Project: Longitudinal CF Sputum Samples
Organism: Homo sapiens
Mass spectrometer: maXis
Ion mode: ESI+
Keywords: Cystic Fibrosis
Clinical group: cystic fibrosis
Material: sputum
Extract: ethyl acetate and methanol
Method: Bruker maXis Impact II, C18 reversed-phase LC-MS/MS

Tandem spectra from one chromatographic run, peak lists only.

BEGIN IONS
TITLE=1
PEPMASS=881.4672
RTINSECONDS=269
86.0996 11
261.1653 11
497.7437 10
656.3640 13
747.3710 10
866.8930 10
878.9768 10
879.4269 11
879.4779 21
881.4664 100
END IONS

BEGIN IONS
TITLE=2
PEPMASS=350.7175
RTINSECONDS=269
86.0944 14
131.1171 12
141.1003 11
156.1001 16
197.1274 9
201.1225 100
202.1256 23
229.1152 59
242.1508 13
342.1983 14
END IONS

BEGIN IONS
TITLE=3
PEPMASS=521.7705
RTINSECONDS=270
120.0794 100
186.0897 9
245.1275 15
249.1281 9
263.1415 18
267.1409 12
389.2713 8
397.1881 10
512.7665 31
513.2668 9
END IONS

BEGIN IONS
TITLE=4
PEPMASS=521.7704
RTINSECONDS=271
120.0793 100
121.0831 12
183.1453 14
217.1343 10
229.1521 15
263.1376 31
279.1730 16
417.2580 22
458.2062 12
512.7710 12
END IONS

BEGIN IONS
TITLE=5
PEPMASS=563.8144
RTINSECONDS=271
86.0944 64
120.0780 72
173.1290 62
284.1976 53
312.1547 64
351.7017 100
352.7039 47
379.2406 50
397.2404 65
407.2238 53
END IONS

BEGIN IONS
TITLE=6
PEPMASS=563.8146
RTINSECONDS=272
86.0954 81
173.1296 100
197.1262 69
229.1553 40
254.1653 43
294.1486 48
302.1644 47
312.1570 42
407.2186 40
443.1843 42
END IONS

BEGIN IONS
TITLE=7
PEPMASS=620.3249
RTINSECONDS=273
155.0788 20
159.0845 17
229.1133 17
302.1507 100
400.7403 16
502.8857 16
527.5638 19
565.3148 28
582.8414 17
620.3239 27
END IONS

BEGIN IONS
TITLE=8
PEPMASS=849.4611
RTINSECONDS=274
364.1514 22
475.2511 13
574.2794 20
621.3116 15
725.7585 15
791.4142 13
816.4633 15
846.9830 12
847.9274 20
849.4604 100
END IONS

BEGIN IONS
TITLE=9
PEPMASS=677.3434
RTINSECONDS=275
120.0798 28
174.0847 25
202.0813 44
331.1400 30
349.1511 100
448.2188 28
564.3121 42
668.3344 20
668.8348 19
677.3399 66
END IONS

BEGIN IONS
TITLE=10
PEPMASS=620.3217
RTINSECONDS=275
120.0807 27
207.1121 81
235.1052 100
334.1840 24
417.2435 22
503.2644 19
564.3148 51
565.3062 19
611.3248 15
620.3177 21
END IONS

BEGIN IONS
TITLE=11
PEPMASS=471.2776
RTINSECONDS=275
86.0964 18
120.0793 14
166.0862 13
229.1545 100
230.1573 18
243.1412 17
342.2262 18
357.1247 23
374.1443 15
455.2972 12
END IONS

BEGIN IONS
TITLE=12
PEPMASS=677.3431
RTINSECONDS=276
120.0804 38
174.0875 29
202.0803 77
288.2046 27
331.1376 47
349.1499 100
417.2514 20
448.2193 35
564.3115 27
677.3405 80
END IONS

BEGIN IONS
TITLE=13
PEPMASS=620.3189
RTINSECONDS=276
120.0777 27
207.1120 100
208.1122 29
227.1732 20
235.1076 49
302.1450 20
334.1754 21
564.3153 23
601.0363 20
620.3194 44
END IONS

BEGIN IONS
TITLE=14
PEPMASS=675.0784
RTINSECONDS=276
120.0819 65
174.0840 45
202.0793 59
229.1569 31
349.1478 100
360.1577 28
448.2150 43
643.4083 33
672.3010 66
673.2960 35
END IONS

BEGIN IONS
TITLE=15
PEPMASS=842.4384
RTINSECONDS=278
276.1297 25
389.2192 16
477.2450 10
689.3701 8
703.3485 8
745.8989 9
759.9009 17
760.4146 9
840.4404 13
842.4393 100
END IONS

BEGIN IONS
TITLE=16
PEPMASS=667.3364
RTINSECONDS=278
136.0748 11
173.1287 100
174.1329 12
201.1246 23
359.1864 10
428.2942 22
443.2469 13
589.2972 17
591.3542 16
636.3528 15
END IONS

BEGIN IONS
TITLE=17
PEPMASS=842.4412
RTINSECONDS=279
279.1690 7
536.2790 12
593.3046 7
650.8632 7
703.3660 13
750.9008 7
759.8985 10
760.4045 10
760.9068 7
842.4431 100
END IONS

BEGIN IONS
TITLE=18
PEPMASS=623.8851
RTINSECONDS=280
185.1658 16
187.1426 43
215.1369 23
247.1110 40
456.2352 11
548.3221 10
570.6148 10
575.7147 11
618.2604 10
622.0336 100
END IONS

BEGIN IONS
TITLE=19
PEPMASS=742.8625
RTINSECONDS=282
246.0916 29
315.1091 16
333.1208 23
435.1666 12
480.1912 11
564.3139 27
579.2561 11
677.8267 9
733.8547 12
742.8617 100
END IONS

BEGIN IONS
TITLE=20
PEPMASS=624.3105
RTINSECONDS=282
110.0690 8
185.1646 29
213.1643 8
247.1097 100
248.1113 13
249.1028 7
414.1785 5
570.0952 6
622.0293 27
624.3098 11
END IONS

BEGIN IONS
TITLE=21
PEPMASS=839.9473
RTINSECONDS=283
440.2099 35
494.2643 21
539.2804 71
706.3860 22
711.6335 21
756.8908 40
757.9079 20
830.9332 26
831.9523 24
839.9500 100
END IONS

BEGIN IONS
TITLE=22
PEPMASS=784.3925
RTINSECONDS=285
207.1125 17
235.1084 19
276.1217 28
347.1562 17
563.2378 16
616.3226 12
624.8263 23
720.3385 12
739.8816 13
784.3936 100
END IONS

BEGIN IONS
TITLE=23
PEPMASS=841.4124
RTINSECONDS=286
187.0722 10
276.1184 18
347.1530 12
349.1541 20
448.2162 18
703.8496 9
796.8845 14
832.4078 8
832.9066 9
841.4113 100
END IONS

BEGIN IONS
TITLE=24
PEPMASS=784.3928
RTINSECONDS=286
120.0779 12
187.0701 14
207.1118 14
276.1224 14
329.1442 12
334.1802 16
448.2220 12
617.3401 13
667.3289 17
784.3969 100
END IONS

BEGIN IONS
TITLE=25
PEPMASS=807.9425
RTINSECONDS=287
120.0799 16
229.1550 100
264.1615 10
399.2547 11
671.3620 15
694.3757 20
708.3304 10
802.0755 11
803.4200 11
806.2126 11
END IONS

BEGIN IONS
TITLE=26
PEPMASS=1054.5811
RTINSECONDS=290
405.2109 12
419.2313 12
518.2966 26
631.3713 12
647.3348 11
760.4201 49
761.4279 17
810.3963 16
923.4848 30
1054.5807 100
END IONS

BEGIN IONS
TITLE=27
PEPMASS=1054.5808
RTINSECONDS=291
419.2309 28
490.3067 20
518.2939 59
631.3754 32
636.3633 15
661.3641 12
760.4206 33
761.4296 15
923.4910 55
1054.5786 100
END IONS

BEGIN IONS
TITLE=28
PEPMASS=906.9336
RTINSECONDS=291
182.0761 10
347.1609 7
425.2990 7
682.3378 7
769.8671 12
782.4220 7
862.4163 10
862.9308 7
904.4324 7
906.9353 100
END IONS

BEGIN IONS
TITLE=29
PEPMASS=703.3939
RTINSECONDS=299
213.1655 17
215.1337 17
229.1535 100
243.1338 49
244.1349 19
261.1497 20
345.1586 19
356.2253 18
373.1841 20
573.3170 15
END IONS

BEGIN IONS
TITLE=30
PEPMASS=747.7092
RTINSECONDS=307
104.0528 13
229.0668 10
246.0897 39
333.1207 28
480.1898 10
660.3561 14
741.3755 12
741.7043 15
742.0437 12
747.7055 100
END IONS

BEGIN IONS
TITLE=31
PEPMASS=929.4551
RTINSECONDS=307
346.1978 15
360.2114 8
374.1894 12
505.2733 7
564.3236 8
706.3146 9
800.0414 8
927.0130 8
927.4950 9
929.4574 100
END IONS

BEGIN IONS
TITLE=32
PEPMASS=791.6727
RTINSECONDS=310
603.5317 29
604.5247 13
605.5509 100
606.4262 10
606.5527 48
607.5645 13
766.5132 10
788.2145 11
790.1011 13
791.6694 11
END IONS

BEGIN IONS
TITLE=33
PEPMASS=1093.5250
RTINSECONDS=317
337.0998 3
603.5154 3
618.3221 3
945.6066 3
947.8656 3
976.5098 3
1049.5183 3
1089.4646 3
1091.5685 3
1093.5244 100
END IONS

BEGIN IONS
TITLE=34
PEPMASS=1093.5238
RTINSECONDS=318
774.9500 6
818.4221 6
858.9695 6
861.7479 6
863.6485 6
1031.6392 6
1053.9424 6
1071.5148 7
1083.1395 5
1093.5281 100
END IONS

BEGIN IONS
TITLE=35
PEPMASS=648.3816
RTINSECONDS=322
129.0996 9
229.1527 100
327.1831 8
372.2133 8
428.2451 20
485.2630 9
570.3533 12
573.3339 7
623.3533 8
640.3663 11
END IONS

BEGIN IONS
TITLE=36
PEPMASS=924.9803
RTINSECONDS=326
197.0810 3
253.1130 3
337.2666 3
665.1667 3
665.3871 3
845.5480 3
913.0195 3
922.0065 100
922.9131 4
923.0121 26
END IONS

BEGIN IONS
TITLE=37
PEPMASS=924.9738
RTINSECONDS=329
253.1196 4
732.8712 4
772.7344 4
777.3550 4
787.4335 4
816.4114 4
816.9239 6
922.0113 100
923.0121 31
924.9742 14
END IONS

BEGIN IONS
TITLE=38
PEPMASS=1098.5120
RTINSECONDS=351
512.0587 16
659.3070 17
660.2206 18
850.4292 26
963.4862 15
970.7348 18
1020.9187 18
1088.5206 17
1089.0153 16
1098.5038 100
END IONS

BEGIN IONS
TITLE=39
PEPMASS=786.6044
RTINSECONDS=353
184.0721 68
245.1842 7
265.2537 8
267.2752 9
337.2718 7
421.2723 7
570.3177 8
603.5294 26
604.5367 13
605.5533 100
END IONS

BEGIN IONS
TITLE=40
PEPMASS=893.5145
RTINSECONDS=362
229.1549 100
230.1552 19
486.2801 11
585.3263 13
629.5450 14
630.5529 16
848.9791 26
849.5032 11
868.5148 16
869.5167 15
END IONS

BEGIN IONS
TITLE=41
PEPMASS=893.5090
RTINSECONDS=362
229.1529 100
230.1554 26
337.2726 15
341.3015 14
342.2422 14
478.2891 13
585.3224 22
629.5418 23
631.5630 15
640.3741 16
END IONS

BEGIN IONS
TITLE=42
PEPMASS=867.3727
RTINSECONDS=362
453.1680 100
454.1702 22
455.1666 14
455.2173 3
603.5437 6
605.5430 4
606.5707 4
790.1400 4
850.4213 3
858.6971 4
END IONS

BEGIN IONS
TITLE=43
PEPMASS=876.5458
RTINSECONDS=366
264.2650 25
266.2841 9
282.2767 63
283.2795 18
300.2894 23
444.3289 44
445.3380 12
462.3435 100
463.3434 29
603.5337 11
END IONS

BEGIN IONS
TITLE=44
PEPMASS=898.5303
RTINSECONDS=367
221.9625 8
229.1563 25
339.2707 9
408.2228 9
437.1938 100
438.1938 28
439.2057 8
484.3217 46
485.3315 22
750.3921 9
END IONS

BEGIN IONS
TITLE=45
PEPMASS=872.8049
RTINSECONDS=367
101.0720 29
215.1377 19
343.1962 28
344.1968 14
444.3272 14
453.1691 20
454.1714 44
455.1670 37
462.3405 100
790.1008 30
END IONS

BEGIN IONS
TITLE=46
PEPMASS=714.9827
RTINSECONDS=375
184.0748 9
215.1367 15
280.2701 22
299.2793 18
337.2764 12
419.2479 8
437.2035 11
635.7711 9
703.6217 9
714.9795 100
END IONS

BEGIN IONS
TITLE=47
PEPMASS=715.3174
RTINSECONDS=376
136.0782 9
184.0721 15
280.2620 12
337.2733 10
343.2304 12
575.5005 10
577.5209 11
683.0073 8
712.3868 9
715.3221 100
END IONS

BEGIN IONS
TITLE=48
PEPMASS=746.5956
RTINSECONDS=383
184.0721 100
185.1668 5
572.4124 5
577.5160 5
603.5334 11
604.5420 8
605.5482 54
606.5514 27
608.6653 6
746.6030 41
END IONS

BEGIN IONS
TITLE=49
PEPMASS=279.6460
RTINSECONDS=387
112.9881 17
124.9994 42
131.0015 24
163.0136 11
165.0366 10
171.0318 13
180.9556 17
184.0713 100
216.9814 20
240.0968 29
END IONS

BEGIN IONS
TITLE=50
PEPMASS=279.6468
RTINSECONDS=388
104.1069 41
112.9889 28
125.0003 100
125.0394 36
165.0030 30
184.0723 46
185.0771 34
190.9588 38
216.9755 35
240.0996 39
END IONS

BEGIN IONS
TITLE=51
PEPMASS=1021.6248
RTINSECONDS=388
184.0729 30
520.3380 100
521.3434 21
522.3426 7
524.2766 10
542.3196 6
END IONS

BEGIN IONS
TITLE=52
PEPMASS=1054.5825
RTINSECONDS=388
184.0753 7
358.1760 100
359.1710 21
471.2557 16
502.2963 6
520.3395 18
542.3179 19
544.3511 8
918.0753 6
1054.5768 16
END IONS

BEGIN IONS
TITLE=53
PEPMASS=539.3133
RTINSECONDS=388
146.9813 70
184.0735 24
240.1044 6
337.2729 68
343.1890 11
359.2547 8
483.2454 100
484.2497 18
497.2096 11
498.2202 8
END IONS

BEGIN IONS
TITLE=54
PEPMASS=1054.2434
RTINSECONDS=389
341.1493 5
358.1705 100
358.2346 7
359.1715 16
472.2474 6
520.3386 6
544.3305 15
566.3178 7
1017.5300 5
1054.2355 16
END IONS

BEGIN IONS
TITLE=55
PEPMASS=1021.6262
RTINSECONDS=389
184.0746 38
361.2690 11
520.3398 100
521.3419 24
522.3480 16
524.2814 13
542.3226 16
543.3268 9
544.3325 22
545.3337 13
END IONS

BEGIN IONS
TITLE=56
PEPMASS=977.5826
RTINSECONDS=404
313.2735 25
314.2773 8
339.2884 15
340.2880 7
436.2809 27
437.2879 9
454.2928 100
455.2942 16
476.2738 5
524.2961 6
END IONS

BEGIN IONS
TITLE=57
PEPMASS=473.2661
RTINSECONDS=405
83.0852 3
120.9630 5
313.2722 20
382.9822 4
415.2192 18
433.2318 100
434.2390 4
449.1976 7
459.2403 3
467.2237 4
END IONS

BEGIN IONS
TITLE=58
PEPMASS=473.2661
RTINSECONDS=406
145.9981 5
195.0019 9
207.0971 3
231.0971 4
313.2747 18
326.9469 3
415.2210 13
416.2236 4
431.1894 5
433.2294 100
END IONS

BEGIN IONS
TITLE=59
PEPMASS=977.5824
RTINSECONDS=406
104.1060 6
184.0782 3
313.2712 3
436.2790 2
454.2912 14
496.3390 100
497.3427 30
498.3399 5
518.3234 11
520.3282 3
END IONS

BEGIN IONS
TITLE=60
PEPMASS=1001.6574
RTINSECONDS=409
184.0728 39
185.0734 2
339.2874 7
480.3054 4
518.3184 4
522.3549 100
523.3583 27
524.3631 4
544.3329 3
END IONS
